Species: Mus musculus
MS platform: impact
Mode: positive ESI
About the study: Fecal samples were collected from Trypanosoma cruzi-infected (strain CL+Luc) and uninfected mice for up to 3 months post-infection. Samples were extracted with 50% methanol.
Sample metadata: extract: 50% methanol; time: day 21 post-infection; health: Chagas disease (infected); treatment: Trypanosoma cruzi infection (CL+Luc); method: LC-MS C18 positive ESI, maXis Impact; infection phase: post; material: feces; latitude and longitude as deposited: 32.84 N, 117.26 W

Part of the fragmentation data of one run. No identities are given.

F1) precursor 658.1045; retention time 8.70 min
108.095 / 8
117.097 / 35
133.091 / 12
157.116 / 8
159.145 / 9
175.137 / 25
186.128 / 12
233.181 / 17
313.204 / 14
338.088 / 9
371.238 / 15
389.253 / 22
447.294 / 24
454.173 / 12
505.332 / 12
506.332 / 10
513.294 / 8
539.269 / 9
563.378 / 17
595.745 / 8
596.071 / 12
597.317 / 9
600.067 / 43
600.400 / 21
600.734 / 8
601.079 / 8
621.423 / 15
650.404 / 9
654.415 / 9
654.758 / 92
655.096 / 100
655.428 / 71
655.763 / 43
656.432 / 15

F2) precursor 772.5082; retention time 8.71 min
89.067 / 1
99.087 / 3
103.047 / 2
108.092 / 2
117.097 / 10
133.093 / 2
147.072 / 2
157.107 / 2
157.128 / 3
158.133 / 1
175.139 / 6
186.129 / 4
233.178 / 4
291.217 / 1
313.206 / 3
331.207 / 1
361.187 / 1
371.246 / 2
389.252 / 2
419.230 / 2
447.297 / 4
477.271 / 3
505.340 / 3
535.312 / 3
563.379 / 1
593.361 / 4
651.385 / 3
709.430 / 1
717.482 / 1
717.824 / 2
718.150 / 2
767.479 / 3
767.805 / 2
768.479 / 2
769.481 / 3
772.510 / 100

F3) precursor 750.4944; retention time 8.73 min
99.086 / 3
103.046 / 2
108.092 / 2
117.097 / 8
157.109 / 4
161.087 / 2
175.138 / 5
210.045 / 2
273.190 / 2
313.199 / 3
331.215 / 3
375.202 / 2
389.256 / 3
433.247 / 4
447.294 / 5
491.284 / 2
505.330 / 2
549.323 / 2
563.382 / 2
607.364 / 3
608.385 / 2
621.420 / 2
665.411 / 5
688.124 / 3
688.468 / 3
688.798 / 2
721.493 / 2
723.450 / 3
724.455 / 2
747.487 / 14
747.819 / 15
748.008 / 2
748.151 / 10
748.495 / 4
748.832 / 2
750.496 / 100

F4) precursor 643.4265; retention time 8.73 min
99.087 / 7
103.046 / 5
115.081 / 6
117.097 / 18
157.127 / 4
175.137 / 13
217.114 / 4
233.181 / 6
255.160 / 4
313.199 / 7
331.210 / 6
389.256 / 11
447.295 / 9
448.298 / 6
505.334 / 7
553.291 / 6
563.376 / 7
585.394 / 10
585.734 / 12
586.062 / 7
607.376 / 5
611.327 / 6
621.426 / 4
622.419 / 4
623.709 / 6
639.732 / 7
640.085 / 44
640.421 / 100
640.750 / 46
640.928 / 13
641.089 / 26
641.352 / 7
641.435 / 56

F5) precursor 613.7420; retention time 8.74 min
87.050 / 23
103.044 / 18
115.082 / 14
117.097 / 50
133.091 / 19
151.069 / 11
157.129 / 13
175.140 / 29
233.180 / 14
313.197 / 17
331.214 / 18
338.091 / 12
389.251 / 63
390.250 / 14
407.190 / 22
429.285 / 11
447.295 / 43
465.225 / 11
476.279 / 12
505.338 / 33
506.334 / 16
523.274 / 11
534.324 / 11
563.371 / 23
563.827 / 12
581.313 / 20
610.376 / 21
610.728 / 100
611.070 / 69
611.402 / 76
611.738 / 14
611.908 / 13

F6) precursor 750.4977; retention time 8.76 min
81.038 / 2
99.087 / 2
103.045 / 3
115.080 / 2
117.096 / 7
133.093 / 2
157.110 / 3
157.128 / 4
161.086 / 2
175.138 / 5
233.182 / 2
375.206 / 2
389.252 / 5
433.246 / 3
447.294 / 4
491.284 / 3
505.334 / 3
549.329 / 3
563.381 / 2
607.359 / 2
621.412 / 2
665.403 / 3
688.123 / 3
688.456 / 6
688.793 / 4
689.127 / 4
692.796 / 2
693.134 / 2
693.460 / 2
723.442 / 3
746.792 / 3
747.481 / 14
747.817 / 10
748.151 / 7
748.493 / 4
750.495 / 100

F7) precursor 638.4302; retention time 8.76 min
87.050 / 26
99.087 / 23
115.081 / 58
117.097 / 93
133.092 / 26
175.138 / 100
233.177 / 33
313.197 / 26
331.210 / 45
371.245 / 32
389.251 / 70
447.294 / 68
461.279 / 25
481.255 / 26
505.335 / 57
520.310 / 28
563.378 / 43
581.066 / 22
611.322 / 24
621.419 / 44
631.062 / 23
635.070 / 36
635.402 / 68
635.724 / 30
636.404 / 41
636.718 / 34

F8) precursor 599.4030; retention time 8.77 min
99.087 / 19
103.046 / 16
108.091 / 13
117.097 / 50
157.128 / 21
175.138 / 18
233.170 / 12
255.157 / 13
331.208 / 15
363.166 / 28
366.123 / 14
371.238 / 19
389.210 / 14
389.252 / 44
396.228 / 18
421.201 / 14
422.209 / 13
424.163 / 15
429.282 / 21
447.295 / 44
454.272 / 16
503.314 / 13
505.340 / 30
506.346 / 13
537.287 / 11
538.291 / 12
563.370 / 22
595.332 / 17
595.722 / 12
596.054 / 82
596.387 / 100
596.724 / 50
597.063 / 30
597.390 / 16

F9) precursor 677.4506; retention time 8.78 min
87.050 / 16
89.067 / 11
99.086 / 22
115.082 / 18
117.097 / 25
133.090 / 23
157.128 / 21
175.138 / 24
177.118 / 18
191.134 / 12
210.047 / 13
233.178 / 30
313.201 / 14
366.125 / 11
389.257 / 19
424.164 / 16
429.286 / 11
446.293 / 11
505.336 / 20
563.373 / 12
609.370 / 11
615.411 / 12
619.418 / 13
623.396 / 11
641.441 / 18
641.940 / 18
653.062 / 11
653.391 / 11
674.097 / 23
674.435 / 32
674.764 / 36
675.091 / 20
675.422 / 22
675.755 / 11
677.446 / 100

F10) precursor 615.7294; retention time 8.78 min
81.039 / 5
87.050 / 7
99.087 / 5
103.045 / 5
117.097 / 14
133.093 / 7
157.131 / 5
175.138 / 14
233.179 / 7
255.161 / 5
313.201 / 8
331.214 / 7
352.107 / 12
389.253 / 17
389.721 / 5
390.256 / 4
407.186 / 5
410.146 / 5
447.295 / 12
448.301 / 4
476.279 / 9
505.335 / 14
534.325 / 5
563.376 / 7
581.310 / 4
592.865 / 4
612.419 / 5
613.401 / 6
613.885 / 5
614.157 / 5
615.729 / 100

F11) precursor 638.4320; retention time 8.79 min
103.046 / 26
117.096 / 43
133.091 / 40
157.128 / 27
175.138 / 65
177.120 / 35
255.159 / 22
313.202 / 28
331.211 / 28
371.241 / 31
389.251 / 52
447.295 / 77
448.301 / 22
496.219 / 21
505.331 / 42
545.370 / 24
563.379 / 56
580.730 / 23
581.060 / 23
600.390 / 22
621.418 / 50
631.052 / 30
635.076 / 100
635.408 / 82
635.721 / 30
636.157 / 26
636.726 / 35

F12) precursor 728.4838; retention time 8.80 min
81.039 / 2
87.051 / 2
99.089 / 3
115.082 / 2
117.060 / 2
117.097 / 7
133.093 / 2
157.110 / 2
175.103 / 2
175.138 / 5
186.128 / 3
233.180 / 3
313.202 / 2
331.210 / 3
389.219 / 2
389.252 / 4
447.292 / 6
448.297 / 1
487.327 / 2
505.302 / 4
505.332 / 4
563.344 / 2
563.377 / 3
621.399 / 2
622.396 / 1
668.782 / 2
673.457 / 2
679.431 / 4
680.468 / 2
699.477 / 2
699.984 / 2
703.794 / 2
726.433 / 2
726.784 / 3
728.481 / 100

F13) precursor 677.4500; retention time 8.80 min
87.053 / 15
99.086 / 17
103.046 / 17
115.080 / 15
117.096 / 52
133.093 / 39
157.126 / 17
175.138 / 43
177.117 / 21
210.048 / 21
389.250 / 16
391.234 / 15
393.210 / 11
396.098 / 12
424.164 / 15
447.297 / 28
449.273 / 16
505.341 / 12
507.308 / 13
593.392 / 11
615.078 / 16
619.419 / 29
619.745 / 14
620.091 / 15
620.750 / 14
623.395 / 12
641.438 / 15
642.432 / 15
653.048 / 12
674.108 / 70
674.440 / 87
674.764 / 45
675.097 / 19
675.411 / 22
675.755 / 17
677.445 / 100

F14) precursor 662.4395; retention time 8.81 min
87.052 / 25
89.066 / 27
99.086 / 38
103.044 / 30
115.082 / 36
117.097 / 100
133.092 / 19
147.070 / 20
157.126 / 31
175.136 / 54
210.052 / 22
233.178 / 21
313.205 / 17
331.212 / 20
389.253 / 31
424.157 / 22
429.287 / 18
447.296 / 40
449.270 / 19
505.333 / 44
521.333 / 19
563.377 / 32
600.073 / 27
600.408 / 53
600.741 / 37
601.078 / 16
621.417 / 22
623.393 / 15
640.419 / 25
651.424 / 16
659.087 / 20
659.422 / 73
659.755 / 52
660.094 / 58
660.416 / 46
660.766 / 28

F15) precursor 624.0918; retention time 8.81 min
87.050 / 19
115.083 / 42
117.098 / 57
118.101 / 22
133.093 / 21
175.139 / 45
210.044 / 20
233.179 / 28
313.207 / 42
331.214 / 25
387.237 / 18
389.252 / 55
390.257 / 20
409.265 / 19
447.294 / 79
448.302 / 28
491.299 / 20
505.333 / 35
563.378 / 52
571.050 / 23
603.415 / 29
620.723 / 44
621.067 / 35
621.414 / 57
621.703 / 18
622.031 / 100
622.383 / 28

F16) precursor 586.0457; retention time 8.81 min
87.051 / 3
108.094 / 2
117.097 / 6
175.137 / 4
233.181 / 2
255.155 / 2
271.150 / 2
299.143 / 100
300.147 / 19
301.152 / 4
313.205 / 3
319.135 / 3
377.177 / 3
389.211 / 2
389.252 / 9
403.234 / 3
429.285 / 2
447.300 / 7
448.307 / 2
490.294 / 4
493.270 / 4
505.332 / 2
519.815 / 2
548.342 / 2
564.346 / 2
567.028 / 2
577.360 / 2
581.351 / 2
582.367 / 3
582.871 / 13
583.371 / 7
586.043 / 51

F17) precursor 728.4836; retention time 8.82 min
87.051 / 3
99.088 / 3
115.083 / 2
117.062 / 2
117.097 / 11
157.109 / 4
175.139 / 4
186.130 / 3
210.047 / 2
233.179 / 5
313.204 / 2
331.213 / 3
389.211 / 2
389.249 / 3
429.286 / 2
447.258 / 4
447.294 / 5
505.308 / 5
505.337 / 5
563.334 / 2
563.372 / 2
621.378 / 2
621.410 / 3
622.388 / 2
673.451 / 2
673.784 / 3
679.423 / 3
699.477 / 3
699.973 / 2
723.780 / 2
724.121 / 4
725.112 / 3
725.236 / 3
725.462 / 3
726.769 / 2
728.481 / 100

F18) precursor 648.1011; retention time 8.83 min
89.064 / 21
103.047 / 17
117.096 / 35
133.092 / 18
157.128 / 18
175.136 / 47
210.046 / 18
233.178 / 21
338.082 / 18
366.118 / 17
382.118 / 23
389.242 / 21
419.261 / 20
424.164 / 19
440.161 / 18
447.305 / 23
477.300 / 17
491.309 / 16
505.330 / 18
563.376 / 28
586.059 / 16
586.392 / 17
623.709 / 18
624.041 / 20
637.401 / 20
644.688 / 25
644.737 / 82
645.088 / 100
645.420 / 74
645.748 / 49
646.070 / 63
646.401 / 22

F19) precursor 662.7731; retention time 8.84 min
87.052 / 22
89.066 / 20
99.087 / 27
103.046 / 16
115.082 / 35
117.097 / 46
133.091 / 29
157.129 / 24
175.137 / 43
186.130 / 12
210.046 / 18
233.178 / 24
291.223 / 10
313.200 / 17
331.213 / 17
389.252 / 33
404.219 / 12
429.286 / 18
447.292 / 24
462.268 / 11
505.335 / 18
535.338 / 10
540.240 / 11
549.327 / 10
563.379 / 29
600.741 / 23
601.076 / 10
621.412 / 10
643.408 / 10
659.429 / 82
659.764 / 100
660.096 / 58
660.435 / 49
660.743 / 20

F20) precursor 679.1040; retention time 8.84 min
103.044 / 6
117.097 / 26
133.091 / 10
157.125 / 8
175.138 / 19
210.048 / 10
233.177 / 8
255.162 / 6
313.204 / 5
371.250 / 5
389.252 / 14
390.255 / 5
405.248 / 8
424.160 / 5
426.235 / 7
447.298 / 7
455.259 / 7
477.304 / 5
484.284 / 7
505.331 / 8
513.298 / 7
542.323 / 7
545.370 / 5
563.388 / 8
571.338 / 6
619.415 / 25
619.756 / 19
620.083 / 11
621.409 / 8
641.443 / 8
657.730 / 7
659.443 / 6
675.430 / 7
677.069 / 9
677.445 / 39
679.104 / 100

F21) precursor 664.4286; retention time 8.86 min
103.046 / 5
115.082 / 8
117.098 / 21
133.091 / 7
157.128 / 9
175.137 / 11
177.119 / 5
233.179 / 6
255.161 / 5
313.205 / 6
331.209 / 5
371.244 / 8
375.204 / 4
389.251 / 11
390.260 / 5
429.281 / 5
447.294 / 16
482.204 / 6
505.334 / 10
563.373 / 7
564.377 / 4
604.742 / 5
605.071 / 5
607.368 / 5
621.413 / 5
638.720 / 5
662.398 / 9
662.736 / 8
664.427 / 100

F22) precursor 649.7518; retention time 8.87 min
81.036 / 4
87.050 / 3
103.045 / 8
117.097 / 10
133.093 / 5
157.127 / 5
175.137 / 6
233.178 / 6
313.205 / 3
331.211 / 5
371.244 / 4
382.115 / 5
389.254 / 8
411.229 / 4
424.162 / 3
447.292 / 10
451.209 / 5
469.281 / 4
505.334 / 7
527.311 / 3
563.382 / 7
567.298 / 4
590.068 / 5
593.382 / 4
621.423 / 5
625.404 / 5
647.434 / 7
648.059 / 6
649.752 / 100

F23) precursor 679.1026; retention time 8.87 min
87.050 / 6
99.087 / 7
108.095 / 5
115.082 / 5
117.097 / 27
133.093 / 6
147.071 / 5
157.127 / 9
175.139 / 8
210.046 / 7
233.178 / 9
313.203 / 8
331.214 / 7
371.244 / 9
389.253 / 15
424.159 / 6
447.293 / 16
468.186 / 6
505.334 / 12
563.371 / 6
597.314 / 7
600.361 / 7
619.415 / 18
619.753 / 15
620.090 / 12
621.416 / 7
629.382 / 6
653.397 / 8
655.352 / 7
659.441 / 6
659.770 / 8
675.441 / 9
677.063 / 11
677.415 / 27
677.442 / 29
679.101 / 100

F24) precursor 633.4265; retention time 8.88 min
81.037 / 20
87.050 / 36
99.088 / 29
103.046 / 30
115.080 / 41
117.097 / 73
133.089 / 23
175.140 / 47
313.197 / 24
331.107 / 27
332.114 / 29
338.092 / 47
389.221 / 22
389.258 / 36
396.132 / 23
407.190 / 24
438.175 / 19
447.298 / 69
454.177 / 21
503.320 / 21
505.335 / 42
506.343 / 24
534.320 / 21
563.377 / 30
630.073 / 64
630.409 / 100
630.742 / 44
631.059 / 61
631.408 / 31
631.732 / 27
633.435 / 21

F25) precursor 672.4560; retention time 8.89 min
87.050 / 5
89.066 / 12
103.045 / 7
117.098 / 15
133.093 / 12
144.083 / 4
157.129 / 7
175.138 / 13
177.118 / 8
233.180 / 6
255.159 / 4
313.204 / 4
389.253 / 15
447.293 / 9
482.202 / 5
482.312 / 4
505.340 / 9
506.342 / 5
535.337 / 6
563.379 / 7
614.745 / 8
615.085 / 11
615.758 / 5
621.417 / 9
651.434 / 4
665.082 / 10
665.401 / 6
665.746 / 6
669.101 / 8
669.450 / 36
669.757 / 8
669.954 / 20
670.460 / 100
670.764 / 4

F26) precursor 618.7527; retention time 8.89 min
99.086 / 38
103.046 / 49
115.082 / 29
117.097 / 77
175.138 / 49
210.048 / 28
233.183 / 16
255.161 / 19
313.200 / 55
331.215 / 16
352.103 / 25
363.166 / 23
389.251 / 46
410.152 / 27
424.165 / 23
433.275 / 24
447.293 / 58
505.336 / 40
561.372 / 16
563.375 / 23
599.897 / 16
601.408 / 21
615.390 / 73
615.734 / 100
616.068 / 38
616.395 / 26
616.722 / 44
617.036 / 17

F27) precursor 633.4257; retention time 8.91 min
87.052 / 23
99.085 / 29
103.045 / 24
115.083 / 17
117.097 / 51
157.111 / 15
157.126 / 15
175.137 / 28
233.184 / 18
313.203 / 21
331.105 / 18
338.096 / 15
371.240 / 13
389.254 / 50
396.134 / 23
407.193 / 16
418.239 / 14
429.281 / 12
447.292 / 33
454.178 / 12
505.302 / 14
505.337 / 25
505.808 / 13
506.338 / 14
563.380 / 24
581.321 / 16
621.390 / 15
621.426 / 13
630.076 / 91
630.417 / 100
630.748 / 67
631.083 / 46
631.386 / 26

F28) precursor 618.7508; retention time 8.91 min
89.068 / 21
99.085 / 26
103.046 / 36
115.082 / 37
117.098 / 78
133.091 / 30
157.125 / 21
175.137 / 75
210.046 / 20
233.179 / 29
255.162 / 28
313.201 / 25
363.167 / 44
371.239 / 34
389.254 / 61
396.236 / 25
421.203 / 33
447.294 / 93
479.253 / 26
505.338 / 63
506.338 / 23
563.375 / 41
596.386 / 21
601.074 / 29
615.401 / 77
615.737 / 100
616.069 / 84
616.406 / 57
616.715 / 32

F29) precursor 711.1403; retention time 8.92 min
87.051 / 27
89.067 / 39
99.087 / 30
103.043 / 23
115.082 / 43
117.098 / 62
133.093 / 40
157.127 / 29
175.138 / 74
210.047 / 39
224.063 / 18
233.180 / 37
291.220 / 23
377.220 / 19
389.251 / 21
421.247 / 25
454.169 / 20
476.302 / 18
639.395 / 29
648.774 / 20
649.109 / 28
649.778 / 23
653.442 / 31
653.774 / 28
654.110 / 19
665.426 / 18
689.115 / 20
707.459 / 47
707.771 / 47
707.971 / 29
708.121 / 100
708.467 / 84
708.798 / 46
708.974 / 18
709.107 / 38
709.453 / 43

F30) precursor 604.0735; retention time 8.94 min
87.050 / 95
99.088 / 39
103.046 / 35
115.082 / 33
117.097 / 100
157.126 / 29
175.136 / 25
255.161 / 26
291.223 / 27
319.142 / 26
331.217 / 44
371.243 / 47
377.180 / 34
380.141 / 35
389.254 / 69
390.259 / 38
429.286 / 27
438.179 / 32
447.295 / 88
448.290 / 26
490.302 / 28
505.332 / 49
519.325 / 27
548.338 / 24
549.355 / 23
563.365 / 26
600.724 / 58
601.057 / 71
601.396 / 77
601.723 / 38

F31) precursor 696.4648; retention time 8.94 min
87.052 / 12
99.087 / 34
103.046 / 14
108.092 / 17
115.081 / 24
117.097 / 100
133.092 / 16
157.110 / 20
157.127 / 32
175.137 / 62
186.129 / 20
215.151 / 17
233.179 / 45
291.223 / 15
313.202 / 16
331.212 / 20
371.244 / 21
389.252 / 41
390.255 / 12
429.280 / 17
447.295 / 62
448.298 / 14
505.334 / 41
506.339 / 13
563.378 / 40
621.422 / 37
622.431 / 12
634.430 / 14
639.101 / 14
679.459 / 26
693.441 / 34
693.781 / 23
694.108 / 24
694.430 / 26
694.768 / 17

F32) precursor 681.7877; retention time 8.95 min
87.051 / 27
89.067 / 18
99.086 / 33
103.045 / 32
108.090 / 17
115.082 / 28
117.097 / 76
133.092 / 45
157.128 / 20
175.139 / 36
177.118 / 34
210.049 / 26
224.063 / 19
233.176 / 37
389.256 / 20
424.169 / 20
425.249 / 16
438.185 / 17
447.300 / 19
505.342 / 19
507.313 / 22
535.346 / 18
579.374 / 20
593.387 / 16
619.748 / 26
620.090 / 33
623.410 / 17
659.431 / 29
659.767 / 27
660.094 / 18
678.449 / 37
678.762 / 66
679.099 / 100
679.439 / 62
679.760 / 47
680.096 / 32

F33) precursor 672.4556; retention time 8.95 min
87.051 / 7
89.065 / 8
99.085 / 9
115.081 / 7
117.061 / 6
117.097 / 30
133.092 / 12
157.125 / 10
175.136 / 12
177.122 / 6
210.046 / 8
233.177 / 10
313.203 / 10
380.133 / 7
389.256 / 10
438.180 / 8
447.297 / 14
477.308 / 5
505.336 / 8
563.376 / 7
603.404 / 5
614.748 / 11
615.092 / 7
615.410 / 6
665.076 / 12
665.412 / 7
668.767 / 25
669.099 / 100
669.436 / 85
669.765 / 39
669.951 / 26
670.096 / 24
670.459 / 45
670.759 / 9
670.952 / 32

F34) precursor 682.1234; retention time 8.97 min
87.051 / 66
99.086 / 56
115.080 / 35
117.097 / 91
133.093 / 41
157.127 / 50
175.137 / 85
177.119 / 26
233.179 / 33
235.124 / 22
255.158 / 23
389.221 / 22
389.254 / 21
396.130 / 29
438.182 / 28
447.268 / 22
447.295 / 26
468.299 / 23
476.288 / 24
493.270 / 22
535.343 / 22
565.352 / 26
580.387 / 22
619.749 / 32
624.414 / 20
651.428 / 30
659.762 / 25
667.386 / 21
678.430 / 37
678.761 / 43
679.102 / 100
679.434 / 76
679.767 / 46
680.092 / 43
680.433 / 44

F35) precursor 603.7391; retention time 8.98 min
87.052 / 19
99.087 / 9
115.082 / 15
117.097 / 28
133.094 / 9
157.111 / 13
175.138 / 33
177.115 / 11
233.181 / 16
313.204 / 19
331.217 / 15
345.202 / 12
371.240 / 19
380.251 / 11
389.253 / 25
447.293 / 38
493.262 / 10
505.336 / 20
519.317 / 13
551.302 / 13
563.373 / 21
600.376 / 15
600.731 / 100
601.064 / 85
601.403 / 49
601.736 / 29
602.063 / 11

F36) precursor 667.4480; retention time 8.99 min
99.086 / 30
103.046 / 28
115.081 / 27
117.097 / 74
133.092 / 23
157.127 / 30
175.138 / 65
177.116 / 17
224.065 / 17
233.178 / 25
338.090 / 18
361.223 / 19
389.254 / 21
438.177 / 19
440.160 / 17
447.296 / 22
505.309 / 22
563.377 / 23
593.385 / 19
605.084 / 24
605.408 / 24
607.401 / 17
637.411 / 17
643.048 / 20
645.091 / 17
651.432 / 26
660.398 / 18
664.092 / 53
664.426 / 100
664.760 / 60
665.081 / 44
665.415 / 59
665.746 / 29

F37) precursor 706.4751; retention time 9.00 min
87.052 / 16
89.066 / 40
99.087 / 36
103.046 / 20
115.081 / 33
117.097 / 100
133.090 / 33
157.128 / 36
175.138 / 84
197.120 / 19
210.048 / 28
233.179 / 25
313.200 / 18
389.248 / 22
435.257 / 18
447.288 / 29
449.274 / 16
519.831 / 17
563.374 / 18
648.769 / 50
649.098 / 48
649.435 / 29
649.763 / 21
651.434 / 17
697.432 / 17
699.102 / 38
699.433 / 29
699.766 / 33
703.118 / 29
703.226 / 21
703.468 / 38
703.729 / 24
703.775 / 20
704.109 / 17
704.433 / 29
704.776 / 16

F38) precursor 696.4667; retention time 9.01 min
87.052 / 6
99.086 / 7
115.082 / 13
117.098 / 32
133.091 / 6
157.109 / 8
157.126 / 15
175.137 / 32
186.128 / 6
210.046 / 6
233.178 / 14
313.201 / 5
331.211 / 7
371.242 / 7
387.238 / 6
389.252 / 13
429.285 / 6
447.296 / 16
503.325 / 5
505.337 / 15
563.375 / 17
621.418 / 13
634.094 / 10
634.434 / 13
634.761 / 10
638.766 / 7
639.102 / 6
639.420 / 5
679.464 / 10
692.768 / 7
693.108 / 21
693.454 / 90
693.788 / 100
694.126 / 63
694.457 / 32
694.791 / 11

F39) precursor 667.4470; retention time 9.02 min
87.051 / 29
89.066 / 18
99.086 / 21
103.045 / 21
115.081 / 35
117.096 / 34
133.093 / 48
157.123 / 19
175.137 / 40
197.118 / 20
210.047 / 28
221.142 / 19
233.179 / 36
331.220 / 18
371.248 / 19
389.252 / 30
440.263 / 17
447.293 / 53
505.340 / 33
509.252 / 17
535.323 / 18
561.370 / 18
563.369 / 31
593.353 / 19
605.079 / 22
605.405 / 17
609.397 / 17
609.745 / 27
621.417 / 22
643.404 / 21
643.719 / 20
664.098 / 100
664.434 / 72
664.769 / 65
665.080 / 60
665.412 / 56

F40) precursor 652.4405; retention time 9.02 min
99.086 / 31
115.081 / 19
117.097 / 51
144.082 / 14
175.137 / 52
210.046 / 15
233.179 / 19
313.201 / 16
338.089 / 19
371.248 / 13
389.252 / 24
396.126 / 31
447.256 / 17
447.287 / 15
454.172 / 14
477.310 / 15
505.334 / 35
535.340 / 18
590.409 / 34
590.740 / 30
593.391 / 15
628.715 / 30
630.097 / 16
649.079 / 24
649.414 / 100
649.749 / 98
650.088 / 63
650.407 / 69
650.734 / 56
